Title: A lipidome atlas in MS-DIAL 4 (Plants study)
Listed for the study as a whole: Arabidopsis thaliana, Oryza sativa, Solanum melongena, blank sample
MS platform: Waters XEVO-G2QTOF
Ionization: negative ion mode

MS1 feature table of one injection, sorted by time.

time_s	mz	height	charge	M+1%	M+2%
374	873.683	5.7e2	-	-	-
374	793.679	4.1e2	-	-	-
375	741.640	6.0e2	-	-	-
375	911.624	4.2e2	-	-	-
375	897.681	3.7e2	-	-	-
375	708.652	3.2e2	-	-	-
375	973.652	2.7e2	1	76	-
375	792.679	4.7e2	-	-	-
375	894.650	4.6e2	-	-	-
375	822.639	2.8e2	-	-	-
376	780.668	5.1e2	-	-	-
376	894.663	4.6e2	-	-	-
376	150.066	2.4e2	-	-	-
376	841.659	5.6e2	-	-	-
376	902.677	4.8e2	1	53	-
376	878.664	3.7e2	-	-	-
377	982.776	4.7e2	-	-	-
377	1012.736	4.4e2	-	-	-
377	838.626	4.3e2	1	69	-
377	866.655	3.9e2	-	-	-
377	987.752	3.0e2	-	-	-
377	958.757	2.3e2	-	-	-
377	200.857	5.1e2	-	-	-
377	691.448	5.1e2	-	-	-
377	580.457	3.6e2	-	-	-
377	996.714	3.3e2	-	-	-
378	693.450	4.9e2	-	-	-
378	996.692	4.7e2	1	34	-
378	770.648	3.6e2	-	-	-
378	630.532	2.5e2	-	-	-
378	797.670	2.4e2	-	-	-
378	182.842	2.4e2	-	-	-
379	970.764	4.5e2	-	-	-
379	898.750	3.8e2	-	-	-
379	162.895	3.6e2	-	-	-
379	160.973	2.7e2	-	-	-
379	557.505	2.3e2	-	-	-
379	842.661	2.3e2	-	-	-
379	877.651	6.5e2	-	-	-
379	159.977	5.3e2	-	-	-
